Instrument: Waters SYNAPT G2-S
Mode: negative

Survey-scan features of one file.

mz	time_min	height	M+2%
208.935	21.00	1.2e2	-
284.268	21.01	1.1e2	-
174.994	21.01	1.1e2	-
173.016	21.01	9.4e1	-
183.068	21.04	1.2e2	-
232.924	21.05	1.5e2	-
451.294	21.05	1.7e2	-
223.029	21.06	1.3e2	-
145.052	21.08	7.9e1	-
232.976	21.09	1.6e2	-
116.976	21.10	1.1e2	-
284.268	21.10	1.2e2	-
174.995	21.10	9.1e1	-
218.008	21.11	1.6e2	-
265.148	21.12	1.3e2	-
116.976	21.13	1.3e2	-
172.961	21.13	1.2e2	-
183.070	21.14	1.3e2	-
174.995	21.14	1.1e2	-
116.976	21.16	1.4e2	-
118.973	21.20	9.6e1	-
232.977	21.20	1.5e2	-
183.068	21.22	1.3e2	-
393.288	21.23	1.5e2	-
284.268	21.24	9.9e1	-
473.283	21.24	9.6e1	-
453.308	21.28	9.7e1	-
59.017	21.29	1.5e2	-
178.052	21.30	1.0e2	-
521.314	21.30	8.3e1	-
84.954	21.31	1.7e2	-
116.975	21.32	1.4e2	-
453.305	21.32	7.9e1	-
232.926	21.32	1.5e2	-
232.978	21.33	1.7e2	-
116.975	21.35	1.2e2	-
521.314	21.35	9.6e1	-
473.282	21.36	1.8e2	-
218.007	21.42	1.4e2	-
284.269	21.42	9.8e1	-
201.025	21.44	1.4e2	-
92.931	21.44	1.1e2	-
174.995	21.45	1.4e2	-
116.976	21.45	7.8e1	-
208.936	21.46	1.3e2	-
453.307	21.48	1.5e2	-
183.068	21.48	8.4e1	-
116.974	21.49	1.1e2	-
284.267	21.50	1.1e2	-
473.280	21.51	1.6e2	-
82.957	21.54	1.8e2	-
473.283	21.54	1.5e2	-
284.266	21.56	1.2e2	-
218.008	21.56	1.6e2	-
59.017	21.56	1.6e2	-
173.014	21.57	1.4e2	-
449.235	21.57	9.5e1	-
453.307	21.58	1.8e2	-
223.029	21.58	1.2e2	-
82.957	21.64	1.4e2	-
218.008	21.64	1.2e2	-
265.147	21.68	1.1e2	-
393.284	21.69	1.8e2	-
178.052	21.70	1.8e2	-
145.053	21.73	1.4e2	-
232.924	21.73	1.4e2	-
473.277	21.73	1.7e2	-
223.030	21.74	1.3e2	-
59.017	21.75	9.4e1	-
154.949	21.76	1.7e2	-
522.315	21.78	1.2e2	-
232.976	21.78	1.6e2	-
183.069	21.79	8.8e1	-
59.017	21.80	1.6e2	-
116.975	21.80	1.3e2	-
393.285	21.81	1.8e2	-
223.025	21.81	1.6e2	-
284.263	21.85	8.2e1	-
452.304	21.85	1.5e2	-
232.924	21.85	1.5e2	-
265.148	21.86	9.3e1	-
232.977	21.89	1.5e2	-
84.954	21.89	1.6e2	-
92.930	21.90	1.4e2	-
116.976	21.92	1.2e2	-
218.007	21.92	1.0e2	-
448.299	21.93	1.5e2	-
223.029	21.94	1.1e2	-
232.976	21.94	1.6e2	-
173.014	21.94	6.8e1	-
116.975	21.97	1.2e2	-
392.286	21.99	1.6e2	-
201.027	21.99	1.2e2	-
218.008	21.99	1.1e2	-
448.301	22.01	1.7e2	-
265.146	22.03	1.3e2	-
521.312	22.04	1.4e2	-
284.267	22.07	1.1e2	-
183.067	22.11	1.7e2	-
154.948	22.11	1.5e2	-
232.975	22.11	1.4e2	-
174.994	22.12	1.1e2	-
92.931	22.15	1.0e2	-
183.068	22.17	1.5e2	-
59.016	22.17	1.1e2	-
223.027	22.18	1.1e2	-
232.974	22.19	1.3e2	-
232.922	22.19	1.5e2	-
232.925	22.21	1.2e2	-
201.026	22.22	1.2e2	-
116.974	22.23	1.3e2	-
172.958	22.24	1.7e2	-
84.954	22.25	8.7e1	-
232.975	22.25	1.3e2	-
172.960	22.33	1.8e2	-
223.028	22.34	8.0e1	-
232.976	22.35	1.8e2	-
232.924	22.35	1.5e2	-
59.016	22.36	1.2e2	-
82.957	22.36	1.5e2	-
223.030	22.37	1.0e2	-
232.973	22.37	1.2e2	-
92.931	22.38	1.6e2	-
448.300	22.40	1.4e2	-
284.264	22.44	1.7e2	-
232.924	22.45	1.5e2	-
201.026	22.46	1.5e2	-
116.974	22.46	1.3e2	-
82.959	22.47	1.2e2	-
145.051	22.48	1.0e2	-
232.975	22.48	1.1e2	-
223.029	22.51	1.5e2	-
232.978	22.53	9.6e1	-
218.009	22.53	1.3e2	-
448.303	22.54	9.5e1	-
116.976	22.57	1.2e2	-
223.032	22.58	1.1e2	-
201.029	22.59	1.1e2	-
173.017	22.59	8.9e1	-
193.038	22.61	1.1e2	-
223.031	22.66	1.3e2	-
173.015	22.68	1.1e2	-
220.997	22.69	1.3e2	-
82.958	22.70	1.4e2	-
284.269	22.76	1.1e2	-
201.028	22.79	1.7e2	-
172.959	22.79	1.4e2	-
232.925	22.80	1.5e2	-
232.922	22.83	8.1e1	-
223.029	22.84	1.7e2	-
232.928	22.86	1.8e2	-
232.976	22.86	1.1e2	-
223.030	22.89	9.3e1	-
59.017	22.90	1.7e2	-
208.936	22.92	1.5e2	-
173.016	22.96	1.2e2	-
218.007	22.97	1.2e2	-
178.056	22.98	1.2e2	-
232.978	22.98	1.4e2	-
82.957	23.01	1.6e2	-
223.029	23.02	1.4e2	-
116.975	23.04	1.6e2	-
218.008	23.05	1.8e2	-
232.926	23.06	1.6e2	-
82.957	23.08	1.4e2	-
464.295	23.09	1.5e2	-
116.976	23.10	1.8e2	-
223.029	23.11	1.0e2	-
59.017	23.18	1.8e2	-
464.289	23.18	1.5e2	-
173.015	23.19	1.4e2	-
172.960	23.23	1.7e2	-
208.938	23.25	1.3e2	-
173.017	23.26	9.5e1	-
201.027	23.27	1.6e2	-
218.007	23.28	1.7e2	-
84.955	23.29	9.3e1	-
183.068	23.29	1.1e2	-
223.030	23.30	1.5e2	-
232.977	23.31	1.7e2	-
116.976	23.34	1.8e2	-
265.149	23.35	1.1e2	-
201.028	23.39	1.2e2	-
256.238	23.40	1.3e2	-
218.009	23.43	1.6e2	-
145.054	23.43	9.6e1	-
232.976	23.44	1.1e2	-
116.976	23.46	1.0e2	-
255.231	23.47	1.7e2	-
223.029	23.49	1.1e2	-
82.958	23.52	1.7e2	-
201.028	23.52	1.2e2	-
183.067	23.53	1.4e2	-
284.267	23.53	7.2e1	-
59.017	23.54	1.3e2	-
232.977	23.57	1.4e2	-
218.008	23.57	1.2e2	-
59.016	23.63	1.8e2	-
232.925	23.65	1.8e2	-
218.008	23.67	1.7e2	-
145.054	23.67	1.0e2	-
284.265	23.70	8.5e1	-
201.028	23.71	1.4e2	-
232.977	23.71	1.3e2	-
218.010	23.72	1.4e2	-
232.926	23.73	1.4e2	-
223.028	23.73	1.7e2	-
265.149	23.78	1.5e2	-
174.993	23.86	9.3e1	-
183.068	23.88	1.6e2	-
174.995	23.91	1.5e2	-
522.253	23.91	1.4e2	-
154.949	23.93	1.6e2	-
232.925	23.94	1.5e2	-
522.251	23.95	1.1e2	-
59.016	23.95	1.2e2	-
218.007	23.96	1.6e2	-
201.025	23.96	8.3e1	-
116.976	23.96	9.4e1	-
232.978	23.97	1.3e2	-
522.247	23.97	1.0e2	-
486.275	23.98	1.1e2	-
929.579	23.99	1.4e2	-
145.051	23.99	6.5e1	-
218.006	24.00	1.1e2	-
116.974	24.02	1.3e2	-
232.925	24.02	1.3e2	-
174.994	24.02	9.8e1	-
232.974	24.03	1.4e2	-
951.570	24.06	8.4e1	-
547.298	24.09	9.8e1	-
172.959	24.10	1.8e2	-
183.068	24.10	1.3e2	-
929.579	24.10	1.0e2	-
628.290	24.12	1.2e2	-
951.559	24.14	8.8e1	-
547.296	24.14	9.5e1	-
183.067	24.16	1.4e2	-
580.208	24.16	1.0e2	-
462.314	24.16	6.9e1	-
218.008	24.17	1.5e2	-
232.976	24.17	1.3e2	-
486.277	24.17	1.0e2	-
154.950	24.18	1.4e2	-
528.290	24.19	7.7e1	-
604.249	24.19	1.0e2	-
232.924	24.20	1.3e2	-
116.976	24.20	9.8e1	-
628.295	24.20	1.7e2	-
284.269	24.20	1.5e2	-
59.017	24.21	1.2e2	-
265.146	24.22	1.2e2	-
223.028	24.22	1.4e2	-
84.954	24.22	1.2e2	-
145.053	24.23	8.9e1	-
486.273	24.23	1.8e2	-
930.588	24.23	1.4e2	-
232.925	24.25	1.4e2	-
154.949	24.25	1.3e2	-
232.975	24.28	9.8e1	-
548.254	24.29	1.1e2	-
174.995	24.30	1.4e2	-
201.027	24.30	9.7e1	-
930.589	24.30	1.2e2	-
59.017	24.32	1.4e2	-
547.290	24.32	1.5e2	-
628.293	24.32	1.4e2	-
604.249	24.33	1.0e2	-
464.262	24.33	7.3e1	-
930.586	24.33	1.8e2	-
486.279	24.33	1.2e2	-
465.007	24.33	9.2e1	-
162.841	24.34	6.9e1	-
547.300	24.34	1.6e2	-
232.974	24.35	1.8e2	-
59.015	24.35	1.1e2	-
201.027	24.35	1.0e2	-
1009.517	24.35	9.1e1	-
402.298	24.35	8.8e1	-
951.564	24.36	1.8e2	-
284.265	24.36	1.7e2	-
604.252	24.36	8.7e1	-
116.975	24.36	1.0e2	-
462.317	24.37	1.7e2	-
952.573	24.37	1.3e2	-
174.994	24.37	8.0e1	-
486.272	24.38	1.4e2	-
481.158	24.39	9.8e1	-
622.278	24.39	1.1e2	-
628.292	24.39	1.3e2	-
265.148	24.39	9.4e1	-
201.027	24.40	1.2e2	-
150.990	24.40	7.6e1	-
84.954	24.42	1.7e2	-
604.253	24.42	8.7e1	-
232.924	24.43	1.0e2	-
562.256	24.43	7.5e1	-
568.277	24.43	1.4e2	-
283.268	24.44	1.6e2	-
223.029	24.44	7.5e1	-
59.016	24.45	1.3e2	-
562.265	24.46	1.4e2	-
187.100	24.46	1.0e2	-
528.284	24.46	7.9e1	-
568.276	24.47	1.1e2	-
462.312	24.47	1.3e2	-
265.146	24.50	1.3e2	-
628.296	24.50	1.4e2	-
622.278	24.51	1.3e2	-
223.030	24.51	1.6e2	-
951.567	24.52	1.8e2	-
407.272	24.52	1.4e2	-
225.009	24.52	1.0e2	-
84.955	24.53	1.7e2	-
59.017	24.53	1.5e2	-
232.977	24.54	1.0e2	-
604.247	24.54	1.3e2	-
626.233	24.56	1.2e2	-
84.953	24.56	1.1e2	-
952.566	24.56	1.3e2	-
165.042	24.56	7.0e1	-
522.246	24.57	1.8e2	-
568.270	24.57	1.2e2	-
407.278	24.59	1.4e2	-
562.260	24.59	1.2e2	-
548.251	24.60	1.7e2	-
628.293	24.60	1.6e2	-
547.295	24.60	1.5e2	-
952.575	24.60	8.3e1	-
284.267	24.60	9.6e1	-
391.283	24.61	1.1e2	-
408.275	24.61	8.8e1	-
218.008	24.61	1.5e2	-
183.068	24.61	1.3e2	-
931.586	24.62	1.1e2	-
407.277	24.65	1.6e2	-
173.015	24.66	1.8e2	-
486.276	24.66	1.1e2	-
467.302	24.67	1.7e2	-
265.146	24.67	1.2e2	-
116.975	24.68	1.6e2	-
265.148	24.74	1.2e2	-
284.267	24.74	7.6e1	-
408.277	24.75	1.5e2	-
467.301	24.76	1.2e2	-
284.266	24.77	1.7e2	-
232.976	24.77	1.4e2	-
628.294	24.79	1.3e2	-
522.253	24.79	1.6e2	-
408.274	24.79	1.4e2	-
265.149	24.79	9.4e1	-
116.975	24.80	1.0e2	-
408.279	24.81	1.6e2	-
218.007	24.81	1.7e2	-
223.028	24.85	1.0e2	-
208.937	24.85	8.5e1	-
174.995	24.87	1.1e2	-
201.027	24.89	1.4e2	-
183.068	24.90	1.6e2	-
116.976	24.90	1.7e2	-
94.928	24.92	1.0e2	-
232.924	24.95	1.3e2	-
284.266	24.97	1.3e2	-
174.993	24.97	7.4e1	-
